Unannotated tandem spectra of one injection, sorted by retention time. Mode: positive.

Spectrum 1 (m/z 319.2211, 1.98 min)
strong (>30%): 162.9736 240.9881
medium (5-30%): 101.0041 105.9825 150.9559 153.9242 164.9685 165.9738 180.9866 182.9184 219.1423 241.9879 258.9471 317.2089

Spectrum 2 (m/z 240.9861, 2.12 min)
strong (>30%): 162.9732 180.9825
medium (5-30%): 116.9648 151.0927 155.1066 163.9492 163.9738 165.1593 168.9432 170.0470 182.9829 231.1824 239.0679 239.1586

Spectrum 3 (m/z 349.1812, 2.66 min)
strong (>30%): 349.1822
medium (5-30%): 146.0761 177.0896 185.1120 191.0195 193.9990 196.8983 254.1306 269.1338 269.9343 281.0596 293.0464 303.9773 309.0331

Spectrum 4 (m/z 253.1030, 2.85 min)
strong (>30%): 253.1044
medium (5-30%): 111.1352 156.0998 165.0972 185.1226 193.0844 194.0866 230.0763 251.0832 251.1248
weak (<5%): 119.0881 191.1075 194.1875 197.1172

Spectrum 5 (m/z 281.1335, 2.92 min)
strong (>30%): 281.1347
medium (5-30%): 82.9883 112.0413 133.0655 135.0876 196.0529 205.1290 207.0717 211.1118 219.1397 241.1992 251.2105 277.0851 279.1665

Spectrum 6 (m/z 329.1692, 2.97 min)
strong (>30%): 329.1736
medium (5-30%): 137.0621 147.0784 175.0192 186.0650 203.1090 223.0873 269.1548 271.1718 290.1835 327.1564
weak (<5%): 125.0266 195.1039 309.1345

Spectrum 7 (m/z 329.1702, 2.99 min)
strong (>30%): 329.1721
medium (5-30%): 235.1330 327.1084 327.1573
weak (<5%): 109.1042 137.0643 193.0796 209.0667 214.0748 235.1086 253.9685 260.1078 283.1620 285.1144

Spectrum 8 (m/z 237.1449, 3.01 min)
strong (>30%): 237.1472
medium (5-30%): 109.1020 123.0423 129.0667 133.1046 145.0430 147.0830 147.1171 151.0710 163.0525 165.0904 189.1274 219.1388 235.1325

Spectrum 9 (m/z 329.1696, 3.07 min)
strong (>30%): 327.1586 329.1724
medium (5-30%): 137.0597 151.0390 173.0919 173.9964 192.8530 222.0866 230.0461 271.1689 287.1223 293.1860 294.1727 312.9322

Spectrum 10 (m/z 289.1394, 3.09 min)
strong (>30%): 289.1418
medium (5-30%): 107.0879 109.0680 155.0707 199.0700 207.1331 209.1223 211.1309 229.1188 231.1386 241.0637 257.1317 273.1694 287.1234

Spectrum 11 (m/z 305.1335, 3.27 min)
strong (>30%): 305.1369
medium (5-30%): 155.1068 247.1328
weak (<5%): 146.0808 147.1139 151.0864 155.0855 184.1290 199.0713 205.0518 208.0896 235.0905 245.1531 262.0420

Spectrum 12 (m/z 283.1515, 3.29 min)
strong (>30%): 203.1052 204.1103 223.1332
medium (5-30%): 101.0037 109.0968 125.0947 141.0577 154.9977 187.1144 205.1226 217.0878 221.1155 263.1655 281.1395

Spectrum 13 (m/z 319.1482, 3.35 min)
strong (>30%): 162.9740 180.9849 240.9877 319.1503
medium (5-30%): 137.0947 143.0847 164.9660 201.0645 238.0967 241.9949 242.9841 245.1079 248.1131 317.2083

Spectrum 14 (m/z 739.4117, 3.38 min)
strong (>30%): 381.2045
medium (5-30%): 149.0986 173.0945 193.1129 279.0744 334.1290 335.1485 347.1390 382.2020 389.2091 460.1168 476.1306 737.4197 739.4072

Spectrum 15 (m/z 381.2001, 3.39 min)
strong (>30%): 381.2042
medium (5-30%): 210.1130 214.0780 217.1231 305.1372 323.1929 331.1745 379.1420
weak (<5%): 184.1237 298.1517 314.0319 347.1801 348.2192 350.1270

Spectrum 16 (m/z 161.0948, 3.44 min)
strong (>30%): 161.0964
medium (5-30%): 105.0353 107.9977 108.9970 117.9331 119.0033 121.0619 122.0556 122.0732 128.0594 131.0527 133.1008 134.1210 145.0623

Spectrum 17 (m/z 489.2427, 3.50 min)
strong (>30%): 411.1495
medium (5-30%): 146.1073 277.0739 287.0941 303.1285 320.0383 321.1373 331.1528 356.0995 412.1565 413.1524 429.1638 487.2241 487.2602

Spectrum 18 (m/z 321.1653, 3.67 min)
strong (>30%): 162.9737 321.1639
medium (5-30%): 135.0816 150.0913 180.9808 183.9830 206.9999 240.9851 241.2052 245.0794 253.0783 288.6945 289.1431 319.2208

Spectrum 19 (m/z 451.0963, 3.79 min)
strong (>30%): 451.0992
medium (5-30%): 163.0735 164.1197 167.0546 197.0822 244.1036 251.1406 294.1164 340.1507 344.1597 362.8947 372.1744 448.2337 449.2509

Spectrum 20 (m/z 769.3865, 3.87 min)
strong (>30%): 437.1914 438.1971
medium (5-30%): 136.0781 353.1851 355.1848 356.1937 630.0007 767.3535
weak (<5%): 123.0825 155.1686 177.1371 308.2025 420.0375 767.2763

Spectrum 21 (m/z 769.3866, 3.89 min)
strong (>30%): 437.1908 438.1957
medium (5-30%): 82.0354 195.1174 270.1332 271.1220 294.1609 326.1908 355.1885 356.1849 439.2040 604.7562 639.3760 725.3597

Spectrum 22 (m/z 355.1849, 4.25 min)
strong (>30%): 355.1884
medium (5-30%): 97.0902 120.0868 149.0600 183.1792 197.1604 207.1082 211.1465 230.0939 234.0364 277.1058 316.1400 318.1532 352.2445

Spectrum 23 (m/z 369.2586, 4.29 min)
strong (>30%): 369.2598
medium (5-30%): 149.0578 160.9909 197.1159 226.1542 241.1380 254.1874 269.1742 295.1941 316.1617 334.0955 351.2503 355.1382
weak (<5%): 267.1594

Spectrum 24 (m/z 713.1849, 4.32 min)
strong (>30%): 337.1039 399.0759
medium (5-30%): 149.0617 267.0594 338.1034 365.1546 371.0793 400.0799 401.0875 403.0702 417.0889 440.0975 553.8163 561.3308

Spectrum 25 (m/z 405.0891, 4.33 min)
strong (>30%): 337.1059
medium (5-30%): 132.0798 149.0585 189.0850 195.0981 203.0956 209.1215 243.0385 251.1378 258.0414 322.1849 322.2171 340.1218 363.6729

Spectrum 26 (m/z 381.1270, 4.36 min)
strong (>30%): 381.1307
medium (5-30%): 134.0382 149.0602 226.1595 227.0583 251.0969 253.1024 282.1082 282.1416 301.2133 332.1057 334.0937 343.1273 377.9135

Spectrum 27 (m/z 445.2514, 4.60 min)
strong (>30%): 445.2572
medium (5-30%): 158.0602 163.1169 277.1193 298.9009 329.1453 347.8993 358.7216 362.0274 366.0259 409.1085 411.3336 443.2336 443.2617

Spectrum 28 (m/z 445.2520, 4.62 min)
strong (>30%): 445.2555
medium (5-30%): 195.1148 233.1565 259.9214 323.1931 345.1589 347.1239 363.8626 367.2280 371.1537 377.1631 385.2338 386.2430 391.1982

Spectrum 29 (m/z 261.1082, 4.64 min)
strong (>30%): 261.1095
medium (5-30%): 184.0304 191.0717 200.0771
weak (<5%): 111.0009 115.9554 142.0676 163.1424 163.8983 165.9584 188.0930 193.0908 219.1070 259.1301

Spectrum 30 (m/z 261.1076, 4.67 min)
strong (>30%): 261.1107
medium (5-30%): 139.0005 141.0777 147.9510 157.1060 176.9386 177.0260 189.1727 191.0690 199.9709 219.1423 225.1819 237.1149 258.9407

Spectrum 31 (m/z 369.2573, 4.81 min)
strong (>30%): 239.1261 369.2624
medium (5-30%): 143.0917 156.0966 240.1316 248.2100 288.6979 289.0125 291.1867 293.2062 301.2212 331.1867 341.2385 367.2424

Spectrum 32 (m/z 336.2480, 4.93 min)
strong (>30%): 336.2520
medium (5-30%): 197.8375 207.1259 215.1331 252.9039 253.1013 254.2349 261.1118 264.1805 267.1194 270.9256 318.2316 325.2248 330.2293

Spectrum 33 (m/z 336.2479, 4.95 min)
strong (>30%): 336.2481
medium (5-30%): 113.0609 160.0681 170.1090 179.1458 201.1289 233.0589 239.1014 253.1012 257.1306 261.1193 268.9013 274.0365 288.1601

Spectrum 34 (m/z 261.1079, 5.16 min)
strong (>30%): 261.1117
medium (5-30%): 95.0890 130.0842 144.0963 157.0964 199.1168 201.0423 218.9868 219.1079 223.1453 227.0350 229.1601 259.1662 259.2825

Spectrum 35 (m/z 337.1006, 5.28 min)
strong (>30%): 337.1035
medium (5-30%): 147.1172 151.1517 165.1315 173.1002 189.9731 194.9068 215.0256 249.0547 274.1000 281.1200 293.1761 293.2034 317.2036

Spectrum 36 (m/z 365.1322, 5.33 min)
strong (>30%): 365.1361
medium (5-30%): 162.0894 165.0522 237.1091 267.1331 304.1268 343.1758 363.2087 363.2536
weak (<5%): 119.0491 158.9702 216.0424 265.7459 281.1833

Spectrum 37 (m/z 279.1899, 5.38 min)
strong (>30%): 279.1931
medium (5-30%): 117.0468 135.1143 143.0849 143.9958 150.9683 163.1453 175.1169 182.1309 195.1153 196.1425 205.2147 226.1420 277.1764

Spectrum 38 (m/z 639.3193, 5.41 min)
strong (>30%): 365.1345 366.1374
medium (5-30%): 162.0614 275.1684 293.2055 298.1208 301.1743 313.1683 331.1455 348.1582 367.1396 371.1731 573.3723 639.3257

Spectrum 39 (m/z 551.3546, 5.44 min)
strong (>30%): 279.1926 293.2068
medium (5-30%): 263.1291 280.1951 294.2116 295.1584 551.3611
weak (<5%): 250.1674

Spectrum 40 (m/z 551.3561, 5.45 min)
strong (>30%): 279.1930 293.2081
medium (5-30%): 263.1353 280.1954 294.2149 295.1596 296.1656 314.1694 425.3032 551.3597
weak (<5%): 281.1392 281.1981 301.2043 313.1762

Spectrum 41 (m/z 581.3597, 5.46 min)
strong (>30%): 309.1835 581.3614
medium (5-30%): 165.0240 179.0694 293.2100 295.1638 301.1753 310.1911 313.1718 372.1825 391.1554 447.2515 579.3233 579.3637

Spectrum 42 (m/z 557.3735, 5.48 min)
strong (>30%): 301.1747
medium (5-30%): 164.0947 179.2015 215.1014 269.1633 271.2342 299.2077 302.1756 347.1096 383.2720 387.1939 425.3082 471.2406 539.4160

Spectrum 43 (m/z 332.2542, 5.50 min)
strong (>30%): 300.2321 301.2376
medium (5-30%): 103.0547 105.0683 112.9935 133.0332 137.0958 139.0052 207.1703 214.1188 250.8323 293.2109 299.2111 332.2581

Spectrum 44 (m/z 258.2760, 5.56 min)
strong (>30%): 258.2786
medium (5-30%): 76.0507 99.0476 109.1021 113.0951 119.0860 123.1224 137.0645 144.9933 151.1149 180.9428 189.1630 199.0434 207.1759

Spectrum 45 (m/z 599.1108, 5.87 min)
strong (>30%): 599.1169
medium (5-30%): 135.0355 193.0494 365.1382 398.9004 449.6665 475.0631 513.3448 521.1983 536.7427 578.1379 583.3806 587.3387 595.8147

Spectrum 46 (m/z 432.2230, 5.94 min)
strong (>30%): 432.2294
medium (5-30%): 365.1361 366.1380
weak (<5%): 133.0977 147.0811 164.9910 165.0702 265.1332 275.1391 279.1249 306.1434 326.0555 327.0877 411.1128

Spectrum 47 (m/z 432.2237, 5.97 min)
strong (>30%): 432.2276
medium (5-30%): 365.1343
weak (<5%): 60.9241 109.1156 197.9806 213.1298 251.1508 336.1624 358.6882 366.1401 369.1402 377.8404 391.2081 413.2903

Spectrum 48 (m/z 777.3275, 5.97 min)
strong (>30%): 365.1363
medium (5-30%): 162.1375 163.8831 167.9825 342.1762 366.1381 367.1439 432.2282 433.2339 434.2237 435.1817 435.2200 438.2063 775.4383

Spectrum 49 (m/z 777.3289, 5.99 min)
strong (>30%): 365.1372
medium (5-30%): 366.1373 432.2247 434.2259 435.1826
weak (<5%): 239.1883 299.0185 324.1174 383.1981 392.8697 396.2101 406.1599 623.3702 774.4389

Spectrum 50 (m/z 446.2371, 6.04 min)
strong (>30%): 446.2419
medium (5-30%): 212.8367 356.6900 369.2439
weak (<5%): 172.1170 176.9866 180.0927 188.1098 220.9762 265.1008 282.7844 284.9641 329.1823 423.7914

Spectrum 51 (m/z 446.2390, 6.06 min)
strong (>30%): 446.2434
weak (<5%): 139.0380 167.1090 176.0370 205.0034 243.9393 245.0440 327.0906 333.9399 365.1465 374.4549 384.8747 399.1838 410.2621

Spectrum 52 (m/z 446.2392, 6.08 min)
strong (>30%): 446.2437
weak (<5%): 337.1190 367.2382 410.2709

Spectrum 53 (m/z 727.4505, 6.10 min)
strong (>30%): 727.4584
medium (5-30%): 184.0966 226.9522 262.9305 412.1781 441.8932 447.1293 543.4122 549.6282 559.2867 606.2560 621.1803 721.9186 723.5077

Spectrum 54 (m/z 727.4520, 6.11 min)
strong (>30%): 727.4591
medium (5-30%): 93.0678 260.1563 260.8952 309.1513 315.1865 321.1219 359.1862 421.2303 447.8919 595.2034 645.2039 663.4392 667.3615

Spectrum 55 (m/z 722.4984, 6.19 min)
strong (>30%): 103.0609 133.0863 186.1332 257.1129 269.1505 277.1897 283.1158 317.0124 375.1761 467.5286 559.8384 619.1525 706.4880 722.5010

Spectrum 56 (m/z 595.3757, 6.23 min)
strong (>30%): 595.3780
medium (5-30%): 191.0692 238.0570 248.1352 262.9178 298.1588 329.2037 331.1764 335.2181 371.0317 437.1656 453.1383 461.7282 509.2769

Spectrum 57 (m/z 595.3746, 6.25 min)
strong (>30%): 595.3815
medium (5-30%): 141.0519 189.0936 202.1413 317.1470 353.2288 418.8726 440.1335 469.2406 501.7818 503.1916 517.0768 525.2870 592.8749

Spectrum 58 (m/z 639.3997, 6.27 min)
strong (>30%): 639.4084
weak (<5%): 168.0987 200.1092 331.1640 365.1358 367.1396 385.1879 437.1575 529.1258 553.7943 566.6637 590.7883 610.2083 621.3251

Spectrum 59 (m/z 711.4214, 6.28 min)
strong (>30%): 123.1203 225.1495 228.1277 287.9687 338.1617 348.2384 349.2156 411.2137 428.2896 461.2112 499.1773 511.1344 612.3648 660.8480

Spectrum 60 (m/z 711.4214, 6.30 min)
strong (>30%): 711.4283
medium (5-30%): 109.1010 119.0903 233.1598 287.1953 288.1530 418.8191 441.9051 472.9094 505.2869 534.2464 598.3379 612.3567 688.8733

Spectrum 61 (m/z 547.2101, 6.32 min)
strong (>30%): 205.1215 260.9238 270.1894 283.0484 286.0262 289.1380 291.2376 307.2129 338.2052 359.1896 361.9370 413.9215 482.2606 484.6938

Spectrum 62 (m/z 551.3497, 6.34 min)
strong (>30%): 551.3554
medium (5-30%): 549.2194
weak (<5%): 74.0883 121.1013 142.0582 156.0726 383.2097 418.1598 427.4864 465.2477 466.2572 483.0041 521.4575 548.2318

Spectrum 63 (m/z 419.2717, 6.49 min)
strong (>30%): 419.2758
weak (<5%): 171.0642 207.1002 247.0950 253.1509 293.1341 299.1625 308.1377 320.2230 335.1810 350.8940 386.2640 416.9431 417.2236

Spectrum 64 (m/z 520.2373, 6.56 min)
strong (>30%): 520.2427
medium (5-30%): 517.3627
weak (<5%): 197.0744 243.2531 273.7805 285.2663 321.0327 412.2351 425.1647 444.2306 478.3703 485.2771 495.2229 518.3641

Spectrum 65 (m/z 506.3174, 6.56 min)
strong (>30%): 506.3247
medium (5-30%): 147.0472 158.0305 160.9865 210.0150 215.8728 282.1487 299.0590 313.1122 469.3288 471.1371 495.1122 503.1245 504.2492

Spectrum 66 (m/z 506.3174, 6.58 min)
strong (>30%): 506.3243
medium (5-30%): 504.2497
weak (<5%): 103.0184 109.1053 121.0706 158.0330 167.9954 182.9966 296.0866 309.2537 353.6589 359.8389 370.9703 415.1334

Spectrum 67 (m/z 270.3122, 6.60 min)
strong (>30%): 270.3157
weak (<5%): 98.9704 109.1033 136.9715 156.8844 158.9607 205.1320 212.1230 215.1834 221.1241 228.1157 244.1388 253.2149 253.9660

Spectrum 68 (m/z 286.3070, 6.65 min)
strong (>30%): 286.3110
medium (5-30%): 284.3290
weak (<5%): 127.0962 131.0857 132.1192 140.9245 173.1553 190.0338 243.9804 247.2430 250.0675 268.2895 272.8827 284.2610

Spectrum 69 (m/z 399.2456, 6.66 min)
strong (>30%): 399.2516
medium (5-30%): 157.1064 165.0371 208.1054 209.1136 260.0861 264.9358 271.1594 289.1422 313.1374 332.7018 339.2426 359.7225 396.7459

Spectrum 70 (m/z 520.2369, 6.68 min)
strong (>30%): 517.3707 518.3737
medium (5-30%): 116.0649 117.8644 260.1469 315.9256 325.2151 349.1599 349.7103 427.1907 443.1285 497.1474 517.4529 518.4584

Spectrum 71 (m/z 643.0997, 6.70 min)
strong (>30%): 408.1024 643.1078
medium (5-30%): 222.0195 409.1002 410.0906 426.0926 441.2071 499.1768 563.1487 607.1299 609.1227 639.4072 640.4131 641.4083

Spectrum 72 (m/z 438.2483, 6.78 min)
strong (>30%): 237.1270 315.1742
medium (5-30%): 159.0814 183.1177 238.1305 316.1762 317.1819
weak (<5%): 120.0500 157.1035 165.0801 194.1109 195.1316 210.1335 320.1805

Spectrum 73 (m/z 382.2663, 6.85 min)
strong (>30%): 382.2711
medium (5-30%): 139.0520 170.0548 212.9176 217.0789 237.1612 250.1171 283.8122 293.1723 301.3526 330.1862 349.2261 367.1847 380.2439

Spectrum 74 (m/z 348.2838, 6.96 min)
strong (>30%): 348.2887
weak (<5%): 135.0891 135.1215 143.1423 146.0779 156.1388 230.9836 236.1727 238.2326 259.1697 267.1206 304.3600 305.1140 331.1465

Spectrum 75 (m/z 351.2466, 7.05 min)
strong (>30%): 351.2508
medium (5-30%): 349.1769 349.2839
weak (<5%): 161.1327 165.0954 179.0361 186.8285 237.7770 269.1107 310.9425 318.1679 331.3027 334.2417 348.2813

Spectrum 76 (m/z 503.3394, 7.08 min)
strong (>30%): 503.3435
medium (5-30%): 133.9855 183.1072 193.0110 237.1337 251.0848 292.1582 303.2113 380.2781 381.1285 385.2504 386.1494 455.4888 466.2556

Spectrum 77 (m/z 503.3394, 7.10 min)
strong (>30%): 503.3450
medium (5-30%): 158.0558 185.1328 224.1503 267.2245 344.1503 352.1902 387.2612 402.2273 441.1326 472.2098 480.1487 485.7734 501.3713

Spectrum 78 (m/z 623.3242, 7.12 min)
strong (>30%): 623.3316
medium (5-30%): 364.1389 418.2216 431.1810 605.3150 620.8990 621.4645
weak (<5%): 203.0367 297.1703 311.2840 389.2769 423.3043 469.1958 540.2493

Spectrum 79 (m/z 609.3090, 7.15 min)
strong (>30%): 609.3153
medium (5-30%): 158.9626 364.1371 417.1633
weak (<5%): 282.1838 291.1656 298.1799 300.1485 300.1933 366.1317 419.1537 420.1790 591.3066 592.3062

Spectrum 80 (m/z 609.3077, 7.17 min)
strong (>30%): 609.3139
medium (5-30%): 364.1340 417.1629
weak (<5%): 117.0748 159.0781 268.1620 520.6083 542.1701 567.2037 573.3204 577.2748 590.7590 591.3015 607.3893

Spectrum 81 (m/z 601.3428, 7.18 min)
strong (>30%): 583.3391 584.3383
medium (5-30%): 109.1024 117.0710 131.0834 133.1008 173.1312 175.1469 176.1471 290.1543 292.1747 294.1847 585.3344 586.3489

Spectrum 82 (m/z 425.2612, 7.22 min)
strong (>30%): 425.2650
medium (5-30%): 109.1032 165.1263 181.8488 199.8332 201.1295 228.2056 255.1502 313.2037 327.1522 340.2031 342.1846 386.3016 407.3057

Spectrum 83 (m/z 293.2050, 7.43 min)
strong (>30%): 293.2084
medium (5-30%): 152.9853 160.1299 161.1307
weak (<5%): 145.1038 149.0220 170.9259 173.1238 190.9209 191.1850 236.1756 264.1750 273.1654 291.1492

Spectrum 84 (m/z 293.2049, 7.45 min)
strong (>30%): 293.2080
medium (5-30%): 90.9792 149.0306 149.0986 160.1337 190.0281 194.1158 209.1681 226.9523 256.1274 268.9972 273.2639 277.2096 291.1964

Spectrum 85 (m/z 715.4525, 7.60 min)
strong (>30%): 402.2771 715.4596
medium (5-30%): 173.1547 201.0418 243.1690 273.1548 292.1917 334.1727 396.2771 397.2910 399.2443 519.0783 602.3699 713.4410

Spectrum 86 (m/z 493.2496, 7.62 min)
strong (>30%): 491.2961 493.2523
medium (5-30%): 155.0353 177.1270 269.9611 288.9207 334.2593 334.7669 354.8994 369.2212 416.2312 421.1736 460.2845 491.3602

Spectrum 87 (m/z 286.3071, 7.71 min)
strong (>30%): 286.3100
medium (5-30%): 103.0791 104.0798 158.9679 174.0678 209.9403 213.0953 215.1339 219.1134 220.9349 227.0470 243.1014 284.2961 284.3242

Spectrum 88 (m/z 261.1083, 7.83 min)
strong (>30%): 122.0338 166.0305 197.9809 202.0312 218.1540 218.9572 233.0752 242.1372 243.1727 258.2755 259.0800 259.1527 259.2818

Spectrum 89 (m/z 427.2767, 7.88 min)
strong (>30%): 427.2815
medium (5-30%): 63.9148 158.9620 241.1627 273.0930 279.1517 288.9192 323.2207 325.1722 325.2729 369.2132 385.1861 424.2712 425.2978

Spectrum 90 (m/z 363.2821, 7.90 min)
strong (>30%): 88.9124 121.0642 140.9221 150.0406 158.9654 170.9649 226.9528 249.0456 251.1670 286.3040 299.1942 317.2040 322.2681 361.2700

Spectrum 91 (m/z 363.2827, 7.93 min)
strong (>30%): 363.2876
medium (5-30%): 158.9626
weak (<5%): 94.0708 108.9910 207.1120 226.9581 263.1244 282.9047 286.3126 321.7784 322.2715 323.3905 344.7481 361.2670

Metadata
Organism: Cyanobacteria
MS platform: maXis
Preparation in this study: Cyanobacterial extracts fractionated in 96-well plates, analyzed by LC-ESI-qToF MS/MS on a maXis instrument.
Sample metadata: method: LC-ESI-qToF MS/MS, maXis
Study: Cyanobacteria
Repository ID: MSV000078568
